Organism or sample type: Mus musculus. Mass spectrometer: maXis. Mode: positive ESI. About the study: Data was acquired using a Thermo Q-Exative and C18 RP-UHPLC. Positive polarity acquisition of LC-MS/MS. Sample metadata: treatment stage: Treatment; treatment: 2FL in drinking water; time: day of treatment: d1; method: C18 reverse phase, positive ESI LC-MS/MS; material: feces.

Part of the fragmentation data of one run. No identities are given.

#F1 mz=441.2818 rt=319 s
1. 84.0856 | 5
2. 128.0700 | 7
3. 146.0941 | 6
4. 157.1035 | 5
5. 161.0944 | 7
6. 197.1304 | 5
7. 243.2095 | 6
8. 317.1766 | 11
9. 319.1917 | 5
10. 335.1886 | 38
11. 336.1910 | 7
12. 337.2140 | 8
13. 353.2000 | 11
14. 441.2798 | 100

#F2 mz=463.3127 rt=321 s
1. 105.0843 | 10
2. 125.0976 | 14
3. 145.1001 | 13
4. 153.0913 | 11
5. 167.0702 | 10
6. 175.1071 | 12
7. 197.1357 | 9
8. 254.2024 | 11
9. 337.2130 | 10
10. 421.1906 | 9
11. 445.3045 | 9
12. 447.2788 | 10
13. 461.2882 | 16
14. 463.3125 | 100

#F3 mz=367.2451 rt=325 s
1. 81.0707 | 6
2. 97.9941 | 5
3. 105.0701 | 5
4. 117.0727 | 5
5. 123.1173 | 8
6. 157.1070 | 5
7. 159.0773 | 6
8. 175.1492 | 6
9. 220.1453 | 5
10. 334.3130 | 7
11. 351.3408 | 5
12. 365.2285 | 15
13. 365.2663 | 7
14. 367.2443 | 100

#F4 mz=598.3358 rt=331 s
1. 146.0599 | 17
2. 147.0612 | 3
3. 147.1151 | 3
4. 161.1303 | 2
5. 162.0549 | 100
6. 163.0571 | 11
7. 164.0576 | 3
8. 180.1015 | 5
9. 190.0503 | 36
10. 191.0543 | 3
11. 208.0595 | 44
12. 209.0658 | 5
13. 337.2486 | 6
14. 355.2631 | 5

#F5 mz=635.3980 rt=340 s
1. 119.0492 | 1
2. 135.1184 | 1
3. 325.2306 | 1
4. 333.2019 | 1
5. 337.2354 | 1
6. 353.2037 | 1
7. 505.3351 | 1
8. 563.3777 | 31
9. 564.3781 | 9
10. 565.3813 | 1
11. 635.3978 | 100

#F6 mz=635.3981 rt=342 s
1. 246.0399 | 1
2. 337.2404 | 1
3. 355.2593 | 1
4. 410.2546 | 1
5. 413.2640 | 2
6. 443.2567 | 1
7. 447.2360 | 1
8. 465.2520 | 1
9. 505.3394 | 2
10. 563.3751 | 31
11. 564.3790 | 11
12. 565.3835 | 2
13. 633.3976 | 2
14. 635.3973 | 100

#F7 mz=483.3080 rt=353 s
1. 171.1158 | 7
2. 187.1097 | 7
3. 209.1192 | 6
4. 318.1825 | 7
5. 333.2398 | 15
6. 334.2509 | 12
7. 353.2030 | 13
8. 355.2610 | 7
9. 435.2421 | 8
10. 445.2886 | 10
11. 447.2479 | 7
12. 480.3177 | 9
13. 481.2837 | 13
14. 483.3069 | 100

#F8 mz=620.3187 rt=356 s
1. 230.0416 | 100
2. 231.0469 | 16
3. 289.9445 | 9
4. 349.9607 | 8
5. 393.9698 | 12
6. 413.2656 | 23
7. 414.2719 | 15
8. 415.9762 | 11
9. 455.9857 | 21
10. 475.9964 | 13
11. 477.9868 | 17
12. 540.0071 | 72
13. 558.0150 | 38
14. 620.3173 | 61

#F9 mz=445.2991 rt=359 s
1. 107.0885 | 4
2. 119.0829 | 5
3. 123.0440 | 4
4. 145.1019 | 7
5. 149.0972 | 5
6. 151.0738 | 6
7. 153.0986 | 6
8. 159.1166 | 8
9. 197.1301 | 4
10. 235.1053 | 5
11. 236.1111 | 5
12. 306.2773 | 11
13. 427.2948 | 6
14. 445.2985 | 100

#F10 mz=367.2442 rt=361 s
1. 119.0840 | 19
2. 135.1162 | 17
3. 145.1006 | 26
4. 175.1533 | 20
5. 183.1163 | 21
6. 185.1264 | 17
7. 199.1426 | 18
8. 229.0694 | 26
9. 269.1050 | 19
10. 282.0252 | 23
11. 350.2995 | 23
12. 351.1798 | 19
13. 355.2683 | 20
14. 367.2443 | 100

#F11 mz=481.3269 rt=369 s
1. 137.1293 | 8
2. 149.0982 | 10
3. 161.1341 | 6
4. 306.2774 | 47
5. 307.2828 | 17
6. 313.2084 | 7
7. 331.2227 | 6
8. 397.2689 | 13
9. 413.2374 | 6
10. 435.2432 | 11
11. 437.2617 | 23
12. 438.2650 | 7
13. 443.2729 | 15
14. 481.3309 | 100

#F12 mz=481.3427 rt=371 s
1. 149.0942 | 3
2. 191.1028 | 3
3. 247.1716 | 3
4. 266.0293 | 2
5. 306.2755 | 8
6. 307.2787 | 2
7. 308.2851 | 3
8. 357.2687 | 3
9. 413.2319 | 3
10. 436.2549 | 2
11. 437.2645 | 11
12. 438.2686 | 6
13. 447.2392 | 3
14. 481.3461 | 100

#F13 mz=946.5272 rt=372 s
1. 229.1529 | 43
2. 263.1364 | 82
3. 287.1758 | 54
4. 315.1703 | 88
5. 412.2206 | 44
6. 428.2534 | 42
7. 462.2374 | 100
8. 525.3063 | 68
9. 569.3330 | 47
10. 577.2963 | 60
11. 604.3224 | 60
12. 716.4009 | 66
13. 717.4001 | 44
14. 831.4677 | 49

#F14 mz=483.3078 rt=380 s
1. 83.0245 | 15
2. 149.0938 | 25
3. 149.1351 | 17
4. 150.0981 | 19
5. 290.8182 | 14
6. 324.2901 | 16
7. 377.2707 | 14
8. 437.2686 | 39
9. 438.2711 | 13
10. 439.1907 | 13
11. 445.3323 | 16
12. 476.5402 | 19
13. 481.3382 | 18
14. 483.3073 | 100

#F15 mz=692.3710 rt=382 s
1. 86.0955 | 20
2. 171.1342 | 11
3. 323.2337 | 13
4. 345.1116 | 11
5. 358.2864 | 12
6. 365.2197 | 18
7. 399.1923 | 16
8. 458.8266 | 15
9. 498.3085 | 12
10. 549.5298 | 11
11. 569.7468 | 11
12. 607.5953 | 13
13. 647.3689 | 13
14. 692.3719 | 100

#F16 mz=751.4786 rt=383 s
1. 129.0553 | 9
2. 135.1439 | 7
3. 257.0528 | 7
4. 317.2264 | 7
5. 434.8272 | 7
6. 435.2833 | 8
7. 509.3878 | 8
8. 603.7787 | 7
9. 617.3620 | 8
10. 620.2798 | 9
11. 635.4964 | 8
12. 679.4608 | 13
13. 749.4631 | 38
14. 751.4805 | 100

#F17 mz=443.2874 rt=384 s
1. 107.0499 | 12
2. 107.0871 | 17
3. 121.1013 | 11
4. 135.1139 | 11
5. 147.1154 | 23
6. 153.0978 | 17
7. 175.1143 | 15
8. 187.0365 | 11
9. 209.1314 | 12
10. 235.1061 | 22
11. 423.3262 | 13
12. 425.2784 | 19
13. 426.2814 | 12
14. 443.2858 | 100

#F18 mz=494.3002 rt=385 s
1. 123.0848 | 13
2. 130.0622 | 16
3. 131.0727 | 9
4. 149.0941 | 9
5. 165.0942 | 10
6. 184.0705 | 44
7. 188.1422 | 26
8. 222.1278 | 100
9. 223.1311 | 30
10. 322.0979 | 9
11. 335.2136 | 28
12. 336.2095 | 12
13. 364.2032 | 10
14. 367.2202 | 12

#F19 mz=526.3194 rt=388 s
1. 145.1012 | 14
2. 222.1321 | 12
3. 365.2055 | 15
4. 421.3161 | 12
5. 479.3072 | 11
6. 488.3338 | 13
7. 489.2673 | 11
8. 490.3083 | 40
9. 490.8009 | 19
10. 490.8299 | 12
11. 507.2631 | 12
12. 523.3265 | 13
13. 523.3560 | 11
14. 526.3234 | 100

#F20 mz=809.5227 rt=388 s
1. 394.1834 | 2
2. 451.3643 | 2
3. 460.1578 | 2
4. 491.9648 | 2
5. 492.2912 | 2
6. 537.8024 | 2
7. 541.3397 | 2
8. 577.8799 | 2
9. 603.6567 | 2
10. 606.2041 | 2
11. 612.2886 | 2
12. 737.5017 | 13
13. 807.5776 | 2
14. 809.5192 | 100

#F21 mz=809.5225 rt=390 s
1. 131.0699 | 2
2. 142.9445 | 1
3. 335.2168 | 2
4. 341.2151 | 1
5. 351.2481 | 4
6. 385.2204 | 1
7. 435.2086 | 2
8. 479.3134 | 2
9. 481.2101 | 2
10. 482.2064 | 1
11. 599.1519 | 1
12. 737.5025 | 9
13. 738.5051 | 4
14. 809.5222 | 100

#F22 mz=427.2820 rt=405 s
1. 119.0880 | 2
2. 123.1180 | 2
3. 147.1150 | 2
4. 149.0942 | 4
5. 151.0760 | 4
6. 151.1106 | 2
7. 187.1475 | 3
8. 199.1472 | 3
9. 285.1798 | 3
10. 425.2657 | 100
11. 427.2809 | 93

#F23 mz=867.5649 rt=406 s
1. 136.0631 | 2
2. 267.1585 | 2
3. 341.2008 | 2
4. 403.2751 | 2
5. 405.2766 | 2
6. 425.2657 | 10
7. 426.1453 | 2
8. 427.2818 | 2
9. 443.3087 | 2
10. 465.3010 | 7
11. 466.3043 | 3
12. 795.5388 | 14
13. 796.5410 | 3
14. 867.5658 | 100

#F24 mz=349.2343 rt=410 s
1. 97.1009 | 19
2. 105.0695 | 14
3. 135.0423 | 14
4. 140.0454 | 13
5. 151.0751 | 24
6. 176.0820 | 15
7. 177.1070 | 17
8. 195.1178 | 15
9. 233.1315 | 14
10. 247.9585 | 14
11. 249.1558 | 14
12. 261.0781 | 13
13. 327.1842 | 16
14. 349.2317 | 100

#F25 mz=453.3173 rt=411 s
1. 109.1007 | 9
2. 115.0368 | 19
3. 149.0967 | 10
4. 165.0918 | 11
5. 195.9629 | 11
6. 198.1256 | 11
7. 225.2391 | 8
8. 264.1870 | 9
9. 337.2071 | 10
10. 355.2111 | 9
11. 361.2605 | 9
12. 387.2283 | 8
13. 397.2656 | 9
14. 453.3128 | 100

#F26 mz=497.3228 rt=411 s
1. 112.0558 | 6
2. 125.0089 | 4
3. 137.1364 | 4
4. 142.0214 | 4
5. 181.0334 | 3
6. 226.0932 | 4
7. 231.1671 | 4
8. 241.0330 | 4
9. 346.2018 | 3
10. 427.2817 | 4
11. 490.3347 | 3
12. 495.3071 | 9
13. 495.3373 | 6
14. 497.3226 | 100

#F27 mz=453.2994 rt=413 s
1. 93.0757 | 8
2. 121.1030 | 16
3. 145.1003 | 8
4. 165.0886 | 9
5. 204.0964 | 7
6. 229.1954 | 7
7. 241.1564 | 11
8. 317.2481 | 10
9. 319.2134 | 7
10. 337.2022 | 8
11. 357.2746 | 7
12. 397.2673 | 9
13. 451.2417 | 7
14. 453.2972 | 100

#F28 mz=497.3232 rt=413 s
1. 105.0783 | 8
2. 135.1169 | 9
3. 173.0456 | 8
4. 180.0264 | 8
5. 194.9151 | 8
6. 235.1344 | 8
7. 247.7957 | 8
8. 280.1373 | 8
9. 345.2406 | 8
10. 356.9253 | 8
11. 359.2162 | 8
12. 462.3351 | 9
13. 495.3018 | 18
14. 497.3209 | 100

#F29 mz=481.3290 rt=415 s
1. 107.0830 | 8
2. 142.9207 | 7
3. 156.0461 | 6
4. 165.0860 | 20
5. 169.0133 | 6
6. 205.1251 | 11
7. 308.2916 | 8
8. 317.2409 | 9
9. 397.2756 | 6
10. 413.0200 | 6
11. 463.3339 | 8
12. 479.2730 | 6
13. 479.3168 | 7
14. 481.3286 | 100

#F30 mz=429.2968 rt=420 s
1. 107.0888 | 4
2. 119.0924 | 4
3. 135.1167 | 11
4. 149.0996 | 9
5. 149.1313 | 4
6. 159.0514 | 4
7. 161.1341 | 5
8. 163.1465 | 4
9. 175.1490 | 5
10. 313.2149 | 4
11. 324.3224 | 4
12. 346.1938 | 4
13. 427.2805 | 7
14. 429.2957 | 100

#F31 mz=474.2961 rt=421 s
1. 107.0830 | 11
2. 115.0553 | 10
3. 145.0993 | 19
4. 149.0255 | 16
5. 149.0927 | 18
6. 165.0899 | 12
7. 189.1614 | 15
8. 297.0609 | 15
9. 301.2305 | 11
10. 355.1208 | 16
11. 427.2068 | 11
12. 438.2871 | 56
13. 438.7762 | 18
14. 474.2965 | 100

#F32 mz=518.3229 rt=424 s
1. 149.0963 | 13
2. 215.1752 | 13
3. 239.0219 | 13
4. 317.2074 | 13
5. 342.2222 | 12
6. 351.2134 | 12
7. 353.8898 | 12
8. 369.2552 | 13
9. 454.2240 | 14
10. 460.5333 | 13
11. 482.3077 | 18
12. 515.3193 | 15
13. 515.3629 | 13
14. 518.3264 | 100

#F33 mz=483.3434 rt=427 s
1. 77.0377 | 5
2. 136.0585 | 5
3. 200.0211 | 6
4. 210.0526 | 6
5. 253.0939 | 5
6. 292.9026 | 5
7. 308.2887 | 6
8. 331.1701 | 6
9. 339.2239 | 5
10. 441.2436 | 5
11. 473.9145 | 5
12. 481.2795 | 6
13. 481.3200 | 16
14. 483.3438 | 100

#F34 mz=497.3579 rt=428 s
1. 109.1041 | 27
2. 117.0773 | 22
3. 177.0410 | 21
4. 207.2242 | 21
5. 300.9470 | 21
6. 346.2133 | 20
7. 347.9169 | 19
8. 420.2197 | 19
9. 429.2856 | 23
10. 449.2589 | 20
11. 460.2980 | 23
12. 467.3166 | 21
13. 495.3098 | 48
14. 497.3539 | 100

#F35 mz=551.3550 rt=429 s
1. 165.1283 | 5
2. 171.0691 | 5
3. 175.1572 | 5
4. 302.8912 | 5
5. 345.2338 | 8
6. 347.9016 | 5
7. 418.3018 | 6
8. 453.6520 | 5
9. 459.1987 | 5
10. 518.3232 | 12
11. 535.3203 | 6
12. 549.2405 | 5
13. 549.3698 | 5
14. 551.3536 | 100

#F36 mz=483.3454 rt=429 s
1. 128.9897 | 9
2. 130.9979 | 8
3. 155.0071 | 8
4. 187.0880 | 8
5. 308.8993 | 9
6. 330.1105 | 9
7. 332.8467 | 7
8. 339.3961 | 8
9. 345.2378 | 10
10. 353.2018 | 8
11. 389.8536 | 9
12. 481.2797 | 8
13. 481.3287 | 16
14. 483.3407 | 100

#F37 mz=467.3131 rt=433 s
1. 106.0669 | 4
2. 151.0746 | 4
3. 159.1169 | 8
4. 191.1479 | 4
5. 232.1324 | 4
6. 317.2417 | 7
7. 318.2480 | 9
8. 337.1039 | 8
9. 362.2342 | 9
10. 363.1721 | 5
11. 363.2362 | 5
12. 429.2895 | 5
13. 464.3038 | 4
14. 467.3122 | 100

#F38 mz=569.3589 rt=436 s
1. 99.0500 | 6
2. 115.0832 | 7
3. 256.9511 | 6
4. 264.1435 | 6
5. 293.1672 | 6
6. 301.1427 | 13
7. 389.9561 | 5
8. 471.2954 | 5
9. 518.3880 | 6
10. 534.3387 | 6
11. 540.3515 | 9
12. 545.3546 | 7
13. 560.2773 | 5
14. 569.3582 | 100

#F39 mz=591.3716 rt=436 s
1. 161.1320 | 7
2. 191.0848 | 11
3. 317.2041 | 8
4. 321.2365 | 9
5. 330.8879 | 8
6. 347.1635 | 10
7. 372.8781 | 8
8. 393.0163 | 7
9. 455.3254 | 11
10. 526.8638 | 7
11. 562.3654 | 10
12. 566.8892 | 7
13. 577.1162 | 8
14. 591.3710 | 100

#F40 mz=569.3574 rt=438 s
1. 127.1451 | 9
2. 157.1197 | 9
3. 168.8998 | 8
4. 198.0501 | 8
5. 265.0927 | 9
6. 278.9044 | 9
7. 281.1199 | 9
8. 327.1304 | 8
9. 403.0424 | 9
10. 428.8374 | 9
11. 528.0917 | 9
12. 540.3430 | 16
13. 540.8499 | 10
14. 569.3549 | 100

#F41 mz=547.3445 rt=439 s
1. 103.0351 | 8
2. 131.0867 | 8
3. 166.0928 | 8
4. 175.0047 | 7
5. 196.9549 | 8
6. 220.1426 | 8
7. 222.8349 | 7
8. 251.1745 | 7
9. 255.1219 | 10
10. 323.0442 | 8
11. 343.2243 | 9
12. 360.9970 | 7
13. 519.3450 | 14
14. 547.3453 | 100

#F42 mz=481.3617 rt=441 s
1. 151.1472 | 63
2. 157.0872 | 73
3. 161.1319 | 77
4. 165.0891 | 80
5. 175.1099 | 79
6. 177.1652 | 100
7. 210.2137 | 68
8. 215.1743 | 73
9. 229.1965 | 69
10. 282.8626 | 65
11. 311.0835 | 68
12. 345.2386 | 88
13. 357.2484 | 66
14. 441.3702 | 80

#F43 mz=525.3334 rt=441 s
1. 99.0835 | 7
2. 117.0909 | 12
3. 120.0905 | 9
4. 211.0591 | 8
5. 261.1295 | 8
6. 302.6769 | 9
7. 337.2024 | 9
8. 449.0486 | 8
9. 455.3282 | 9
10. 481.3615 | 11
11. 482.3678 | 18
12. 483.3744 | 11
13. 496.8293 | 19
14. 525.3317 | 100

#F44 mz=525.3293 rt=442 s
1. 157.0722 | 8
2. 280.0974 | 9
3. 286.8752 | 9
4. 298.2419 | 10
5. 324.2063 | 8
6. 355.2159 | 9
7. 374.3839 | 9
8. 407.1231 | 9
9. 447.2478 | 10
10. 481.3651 | 15
11. 496.8378 | 9
12. 497.3342 | 12
13. 523.3402 | 11
14. 525.3311 | 100

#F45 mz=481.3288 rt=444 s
1. 104.1065 | 16
2. 117.0900 | 28
3. 159.1169 | 28
4. 213.1262 | 18
5. 263.1443 | 17
6. 274.0880 | 18
7. 277.2169 | 16
8. 289.9239 | 18
9. 303.2651 | 18
10. 329.3885 | 17
11. 343.2271 | 24
12. 345.2315 | 25
13. 359.2426 | 18
14. 481.3267 | 100

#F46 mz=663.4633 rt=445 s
1. 113.0619 | 5
2. 136.0816 | 4
3. 209.0481 | 4
4. 301.1364 | 5
5. 355.2212 | 5
6. 359.2202 | 4
7. 371.2355 | 6
8. 523.7787 | 4
9. 549.3133 | 6
10. 604.4288 | 4
11. 628.4183 | 5
12. 652.0403 | 4
13. 661.4288 | 4
14. 663.4647 | 100

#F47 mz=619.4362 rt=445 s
1. 321.2367 | 7
2. 331.9573 | 11
3. 393.9698 | 8
4. 415.9811 | 8
5. 455.9902 | 14
6. 457.9833 | 6
7. 475.9975 | 6
8. 477.9910 | 21
9. 540.0063 | 31
10. 541.0076 | 8
11. 558.0178 | 14
12. 584.3754 | 8
13. 584.8788 | 6
14. 619.4363 | 100

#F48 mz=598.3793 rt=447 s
1. 117.0901 | 6
2. 140.1066 | 4
3. 193.1194 | 4
4. 205.1687 | 4
5. 293.8673 | 4
6. 301.1406 | 11
7. 327.2231 | 5
8. 329.2083 | 4
9. 562.3754 | 6
10. 562.8650 | 6
11. 563.3785 | 6
12. 569.3798 | 5
13. 596.3867 | 4
14. 598.3798 | 100

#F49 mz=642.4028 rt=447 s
1. 105.0722 | 7
2. 111.0857 | 8
3. 226.9520 | 8
4. 343.2270 | 9
5. 344.2221 | 7
6. 346.2742 | 11
7. 457.3238 | 10
8. 469.3640 | 8
9. 507.2771 | 9
10. 606.4166 | 10
11. 607.4005 | 13
12. 613.9068 | 14
13. 614.3977 | 16
14. 642.4042 | 100

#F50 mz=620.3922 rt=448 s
1. 206.9695 | 5
2. 353.9534 | 7
3. 393.9688 | 16
4. 413.9749 | 8
5. 415.9722 | 8
6. 455.9831 | 13
7. 457.9765 | 6
8. 475.9940 | 18
9. 477.9901 | 17
10. 540.0068 | 48
11. 541.0097 | 6
12. 558.0150 | 11
13. 591.3842 | 6
14. 620.3923 | 100

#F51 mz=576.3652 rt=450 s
1. 104.9175 | 4
2. 109.1001 | 4
3. 115.0747 | 6
4. 191.0518 | 4
5. 235.2031 | 6
6. 249.1058 | 7
7. 301.1381 | 5
8. 333.2377 | 4
9. 371.2254 | 5
10. 528.2656 | 4
11. 540.3608 | 4
12. 547.3560 | 5
13. 548.3598 | 6
14. 576.3666 | 100

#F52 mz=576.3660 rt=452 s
1. 86.0937 | 5
2. 115.0810 | 4
3. 161.1345 | 5
4. 217.1941 | 4
5. 236.2119 | 6
6. 246.9423 | 4
7. 301.1357 | 6
8. 317.1593 | 5
9. 375.1980 | 4
10. 402.8707 | 4
11. 477.3132 | 4
12. 547.3630 | 10
13. 547.8729 | 8
14. 576.3665 | 100

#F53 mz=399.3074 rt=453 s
1. 133.0652 | 6
2. 151.0299 | 6
3. 153.0252 | 7
4. 155.0310 | 6
5. 165.0645 | 6
6. 173.0536 | 6
7. 212.1002 | 8
8. 240.2159 | 6
9. 290.8929 | 6
10. 297.0692 | 6
11. 299.1251 | 6
12. 331.2041 | 8
13. 352.8696 | 6
14. 399.3051 | 100

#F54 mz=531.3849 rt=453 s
1. 95.0918 | 3
2. 177.1308 | 4
3. 193.1181 | 4
4. 201.1001 | 3
5. 247.1235 | 3
6. 288.1530 | 3
7. 300.2815 | 3
8. 320.8648 | 3
9. 477.1091 | 3
10. 496.3226 | 9
11. 496.8301 | 13
12. 497.3242 | 4
13. 497.8337 | 3
14. 531.3840 | 100

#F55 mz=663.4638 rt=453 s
1. 107.1301 | 7
2. 131.0724 | 10
3. 143.1039 | 6
4. 152.0700 | 7
5. 158.9606 | 7
6. 168.1514 | 6
7. 337.2015 | 7
8. 371.2444 | 7
9. 428.8415 | 6
10. 429.8301 | 8
11. 530.2745 | 7
12. 573.9301 | 7
13. 628.3774 | 7
14. 663.4667 | 100

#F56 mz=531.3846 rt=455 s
1. 69.9086 | 2
2. 79.0661 | 3
3. 125.0444 | 2
4. 199.1455 | 4
5. 202.9479 | 2
6. 233.1411 | 2
7. 359.2578 | 3
8. 399.3510 | 2
9. 436.3210 | 2
10. 455.3644 | 3
11. 496.3102 | 6
12. 496.8381 | 4
13. 513.3441 | 2
14. 531.3873 | 100

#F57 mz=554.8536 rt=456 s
1. 153.1678 | 6
2. 158.9690 | 6
3. 275.1225 | 6
4. 285.1842 | 7
5. 447.2936 | 6
6. 451.1363 | 6
7. 467.2942 | 6
8. 498.6722 | 6
9. 518.3296 | 6
10. 518.8629 | 6
11. 525.3443 | 9
12. 525.8551 | 9
13. 540.8264 | 6
14. 554.8577 | 100

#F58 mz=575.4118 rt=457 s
1. 117.0965 | 7
2. 121.0663 | 7
3. 193.1485 | 7
4. 209.1084 | 7
5. 211.1515 | 7
6. 306.2323 | 7
7. 333.2375 | 10
8. 338.9789 | 7
9. 341.0500 | 6
10. 345.8727 | 8
11. 348.3208 | 7
12. 393.2130 | 7
13. 399.3470 | 6
14. 575.4114 | 100

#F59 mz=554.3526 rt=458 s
1. 99.0816 | 15
2. 121.0992 | 12
3. 144.1044 | 12
4. 155.0310 | 11
5. 195.1402 | 12
6. 232.9358 | 12
7. 248.9802 | 11
8. 273.1346 | 13
9. 363.1108 | 12
10. 513.7993 | 12
11. 525.3612 | 20
12. 525.8546 | 19
13. 545.0142 | 11
14. 554.3501 | 100

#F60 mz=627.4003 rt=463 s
1. 95.0588 | 3
2. 117.0909 | 4
3. 175.1417 | 3
4. 295.2012 | 3
5. 303.1409 | 7
6. 331.2199 | 6
7. 335.1891 | 3
8. 348.2829 | 4
9. 361.1816 | 4
10. 386.9311 | 3
11. 408.2433 | 3
12. 532.9223 | 3
13. 625.3805 | 3
14. 627.3984 | 100

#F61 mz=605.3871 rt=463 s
1. 87.0444 | 4
2. 108.0828 | 5
3. 117.0903 | 3
4. 295.1898 | 3
5. 301.1319 | 3
6. 323.1907 | 3
7. 331.2242 | 4
8. 375.1906 | 3
9. 554.3843 | 3
10. 569.3604 | 3
11. 576.3907 | 5
12. 576.8879 | 6
13. 603.4197 | 3
14. 605.3880 | 100

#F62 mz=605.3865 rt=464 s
1. 135.1186 | 3
2. 165.0947 | 3
3. 174.0592 | 3
4. 293.2065 | 3
5. 317.1538 | 3
6. 325.2418 | 3
7. 331.2225 | 7
8. 433.2406 | 3
9. 491.2792 | 3
10. 554.8552 | 3
11. 576.3873 | 9
12. 576.8866 | 3
13. 603.3834 | 4
14. 605.3862 | 100

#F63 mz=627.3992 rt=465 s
1. 301.1410 | 7
2. 331.2171 | 4
3. 347.2717 | 4
4. 368.2016 | 4
5. 371.2979 | 4
6. 383.2018 | 4
7. 412.2255 | 4
8. 492.4148 | 4
9. 524.3112 | 4
10. 598.8970 | 8
11. 599.4153 | 9
12. 624.0272 | 9
13. 625.3857 | 7
14. 627.4014 | 100

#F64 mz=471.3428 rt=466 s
1. 107.0889 | 9
2. 135.0769 | 10
3. 165.0976 | 11
4. 171.0665 | 7
5. 185.1327 | 6
6. 209.1026 | 7
7. 217.1559 | 6
8. 219.1349 | 8
9. 268.1437 | 7
10. 321.2751 | 22
11. 335.2534 | 7
12. 338.8543 | 7
13. 430.7329 | 6
14. 471.3407 | 100

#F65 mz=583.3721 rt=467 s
1. 108.0848 | 5
2. 131.0684 | 5
3. 301.1359 | 8
4. 305.2463 | 5
5. 331.2294 | 8
6. 389.2062 | 8
7. 447.2962 | 5
8. 492.7101 | 5
9. 496.2626 | 4
10. 554.3674 | 10
11. 554.4288 | 5
12. 554.8706 | 17
13. 580.3514 | 5
14. 583.3738 | 100

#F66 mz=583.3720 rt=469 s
1. 175.0678 | 4
2. 217.1970 | 3
3. 301.1421 | 6
4. 307.2246 | 4
5. 331.2219 | 5
6. 389.2181 | 4
7. 447.2829 | 3
8. 449.2999 | 5
9. 528.6810 | 3
10. 554.3759 | 6
11. 554.7701 | 3
12. 554.8781 | 8
13. 555.3644 | 6
14. 583.3734 | 100

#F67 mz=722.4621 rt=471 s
1. 52.8929 | 5
2. 157.1196 | 5
3. 163.0963 | 7
4. 231.1459 | 5
5. 273.1803 | 8
6. 286.2142 | 8
7. 373.2244 | 7
8. 661.9510 | 5
9. 691.5724 | 5
10. 693.4578 | 8
11. 693.9743 | 5
12. 702.2153 | 5
13. 719.4210 | 5
14. 722.4594 | 100

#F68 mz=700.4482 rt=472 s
1. 117.0911 | 4
2. 157.1171 | 4
3. 207.1209 | 4
4. 275.1033 | 5
5. 297.2438 | 3
6. 327.2258 | 6
7. 327.2669 | 3
8. 373.2322 | 9
9. 374.2283 | 3
10. 537.3221 | 5
11. 671.4427 | 5
12. 686.0733 | 3
13. 698.9320 | 5
14. 700.4446 | 100

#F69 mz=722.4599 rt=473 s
1. 108.0860 | 7
2. 131.0730 | 8
3. 186.1213 | 7
4. 201.1648 | 7
5. 369.2398 | 8
6. 373.2288 | 8
7. 403.2217 | 7
8. 672.4212 | 7
9. 676.5686 | 9
10. 686.4274 | 16
11. 689.9319 | 12
12. 693.4603 | 8
13. 693.9570 | 10
14. 722.4592 | 100

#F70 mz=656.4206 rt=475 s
1. 117.0913 | 2
2. 209.0969 | 2
3. 313.1909 | 2
4. 361.1858 | 3
5. 389.2442 | 2
6. 401.2164 | 2
7. 419.2202 | 2
8. 487.3123 | 3
9. 497.8069 | 2
10. 535.3322 | 2
11. 627.4208 | 5
12. 627.9128 | 5
13. 628.4290 | 3
14. 656.4207 | 100

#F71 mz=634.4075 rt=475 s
1. 87.0462 | 2
2. 133.0904 | 2
3. 175.1336 | 3
4. 305.2417 | 2
5. 317.1570 | 6
6. 327.2382 | 2
7. 375.1914 | 3
8. 433.2327 | 3
9. 434.2433 | 2
10. 605.4042 | 5
11. 605.9077 | 5
12. 606.4109 | 3
13. 611.3840 | 2
14. 634.4083 | 100

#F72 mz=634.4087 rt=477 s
1. 99.0796 | 2
2. 103.0403 | 2
3. 117.0917 | 2
4. 226.9533 | 2
5. 312.1820 | 2
6. 317.1540 | 2
7. 333.2375 | 2
8. 373.2250 | 2
9. 433.2452 | 2
10. 491.2825 | 2
11. 605.4085 | 5
12. 605.9005 | 5
13. 606.4182 | 2
14. 634.4072 | 100

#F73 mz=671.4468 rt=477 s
1. 89.0665 | 7
2. 175.1362 | 10
3. 240.9194 | 7
4. 256.9286 | 8
5. 377.2012 | 10
6. 442.7602 | 7
7. 634.3973 | 9
8. 634.9230 | 8
9. 668.3962 | 10
10. 668.4355 | 7
11. 668.9051 | 8
12. 669.4534 | 9
13. 669.4913 | 7
14. 671.4406 | 100

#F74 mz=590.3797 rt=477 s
1. 131.0694 | 10
2. 166.0851 | 11
3. 186.1132 | 10
4. 280.2339 | 11
5. 339.1774 | 10
6. 411.3601 | 29
7. 508.2266 | 10
8. 525.3449 | 11
9. 533.3690 | 13
10. 545.3899 | 10
11. 554.3671 | 69
12. 554.8673 | 38
13. 555.3774 | 27
14. 590.3813 | 100

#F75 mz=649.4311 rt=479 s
1. 107.0931 | 8
2. 302.9156 | 8
3. 327.2228 | 7
4. 339.2329 | 8
5. 383.2328 | 7
6. 408.3035 | 7
7. 428.1212 | 7
8. 453.2300 | 7
9. 457.3136 | 7
10. 496.3177 | 11
11. 576.6812 | 8
12. 647.4380 | 11
13. 647.4886 | 11
14. 649.4321 | 100

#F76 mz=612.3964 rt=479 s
1. 200.0723 | 6
2. 239.1848 | 4
3. 257.1357 | 4
4. 295.2524 | 4
5. 327.2310 | 6
6. 331.2299 | 4
7. 357.0043 | 4
8. 389.2143 | 5
9. 429.2490 | 10
10. 504.0002 | 4
11. 533.3215 | 4
12. 583.3870 | 14
13. 583.8926 | 12
14. 612.3950 | 100

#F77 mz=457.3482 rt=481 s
1. 67.0692 | 10
2. 91.0549 | 13
3. 124.0307 | 10
4. 135.0054 | 9
5. 136.1188 | 12
6. 144.9625 | 11
7. 165.0906 | 21
8. 187.0257 | 11
9. 189.0812 | 12
10. 210.0237 | 11
11. 323.2195 | 10
12. 339.2150 | 15
13. 387.1777 | 10
14. 457.3493 | 100

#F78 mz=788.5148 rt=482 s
1. 87.0463 | 7
2. 99.0836 | 6
3. 117.0870 | 10
4. 133.0860 | 6
5. 144.0805 | 7
6. 240.9346 | 6
7. 276.8964 | 6
8. 313.2159 | 6
9. 509.2486 | 6
10. 525.7466 | 6
11. 741.4429 | 6
12. 785.4856 | 9
13. 786.1635 | 6
14. 788.5176 | 100

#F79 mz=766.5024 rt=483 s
1. 108.0850 | 5
2. 135.0032 | 4
3. 175.1336 | 4
4. 255.1539 | 4
5. 295.8030 | 5
6. 325.2176 | 9
7. 372.2298 | 5
8. 400.0510 | 4
9. 463.3239 | 5
10. 515.3149 | 4
11. 621.4109 | 5
12. 627.4346 | 5
13. 762.9878 | 7
14. 766.5046 | 100

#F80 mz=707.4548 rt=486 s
1. 90.9790 | 2
2. 108.0870 | 2
3. 117.0915 | 3
4. 147.0625 | 3
5. 175.1332 | 2
6. 194.1084 | 2
7. 289.1291 | 2
8. 329.1805 | 2
9. 387.1932 | 2
10. 678.4520 | 3
11. 704.4584 | 4
12. 705.4326 | 2
13. 705.9384 | 3
14. 707.4537 | 100

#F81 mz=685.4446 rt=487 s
1. 87.0462 | 2
2. 103.0382 | 4
3. 175.1398 | 3
4. 309.2246 | 2
5. 313.2005 | 2
6. 419.2231 | 1
7. 477.2802 | 1
8. 479.2522 | 2
9. 593.3512 | 2
10. 630.4103 | 1
11. 656.4329 | 2
12. 656.9381 | 2
13. 683.4466 | 2
14. 685.4418 | 100

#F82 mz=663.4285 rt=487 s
1. 103.0380 | 2
2. 150.0421 | 2
3. 240.9229 | 2
4. 318.1641 | 2
5. 325.2093 | 2
6. 325.2592 | 2
7. 337.2023 | 3
8. 375.2087 | 2
9. 473.2047 | 2
10. 516.3439 | 2
11. 612.4233 | 3
12. 634.4284 | 4
13. 661.4443 | 3
14. 663.4290 | 100

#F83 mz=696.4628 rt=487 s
1. 103.0666 | 37
2. 117.0871 | 55
3. 163.0928 | 100
4. 303.2209 | 67
5. 304.2354 | 46
6. 325.2124 | 37
7. 329.0929 | 40
8. 331.7453 | 36
9. 346.1945 | 40
10. 405.2113 | 55
11. 463.2492 | 73
12. 671.3807 | 43
13. 693.4353 | 40
14. 694.4375 | 59

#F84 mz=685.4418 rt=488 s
1. 87.0445 | 3
2. 117.0894 | 3
3. 175.1299 | 2
4. 361.1865 | 3
5. 419.2267 | 2
6. 477.2723 | 2
7. 479.2442 | 2
8. 507.3152 | 2
9. 593.3538 | 3
10. 655.4319 | 2
11. 656.4422 | 5
12. 656.4965 | 2
13. 656.9405 | 4
14. 685.4417 | 100

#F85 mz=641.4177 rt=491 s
1. 103.0404 | 4
2. 117.0882 | 4
3. 178.1139 | 6
4. 327.2307 | 4
5. 389.2502 | 5
6. 390.2193 | 5
7. 467.2818 | 4
8. 581.3634 | 6
9. 612.4198 | 8
10. 612.9101 | 5
11. 613.4227 | 5
12. 618.6070 | 4
13. 639.4039 | 4
14. 641.4162 | 100

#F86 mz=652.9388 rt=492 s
1. 103.0404 | 100
2. 117.0959 | 54
3. 194.1335 | 52
4. 303.1443 | 64
5. 313.2007 | 66
6. 375.1977 | 85
7. 433.2321 | 83
8. 462.7805 | 61
9. 482.2820 | 67
10. 491.2733 | 55
11. 549.3340 | 98
12. 562.9865 | 60
13. 596.3856 | 77
14. 634.0648 | 53

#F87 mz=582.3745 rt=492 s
1. 81.0691 | 21
2. 99.0836 | 20
3. 218.9392 | 24
4. 222.9225 | 23
5. 313.2159 | 21
6. 325.2124 | 23
7. 402.7713 | 21
8. 447.3278 | 23
9. 543.2014 | 20
10. 547.0864 | 23
11. 558.8150 | 31
12. 579.3479 | 59
13. 580.3632 | 23
14. 582.3740 | 100

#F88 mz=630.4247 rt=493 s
1. 89.0647 | 36
2. 117.0559 | 53
3. 117.0937 | 67
4. 175.0958 | 35
5. 175.1372 | 35
6. 313.1574 | 61
7. 325.2095 | 43
8. 331.1713 | 39
9. 389.2145 | 57
10. 390.2280 | 59
11. 447.2552 | 100
12. 505.2971 | 96
13. 563.3430 | 45
14. 621.3798 | 52

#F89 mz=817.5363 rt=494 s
1. 117.0895 | 5
2. 157.1223 | 5
3. 172.1136 | 5
4. 302.2141 | 5
5. 376.8814 | 4
6. 448.8597 | 4
7. 617.3632 | 5
8. 632.1042 | 4
9. 647.3797 | 5
10. 729.0098 | 6
11. 729.5057 | 5
12. 814.5206 | 6
13. 815.0227 | 6
14. 817.5363 | 100

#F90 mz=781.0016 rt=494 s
1. 90.9848 | 5
2. 108.0851 | 15
3. 157.1323 | 5
4. 191.0877 | 5
5. 233.1709 | 9
6. 294.0585 | 5
7. 319.1368 | 7
8. 343.2090 | 5
9. 429.2744 | 5
10. 505.3253 | 8
11. 579.9999 | 5
12. 669.9039 | 5
13. 751.5220 | 5
14. 781.0035 | 100

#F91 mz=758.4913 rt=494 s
1. 101.0963 | 4
2. 159.0769 | 3
3. 175.1331 | 3
4. 199.1709 | 4
5. 296.0799 | 3
6. 313.2087 | 3
7. 321.6773 | 3
8. 425.0830 | 3
9. 468.8472 | 3
10. 564.3455 | 3
11. 569.1397 | 3
12. 729.9921 | 7
13. 755.4850 | 3
14. 758.4908 | 100
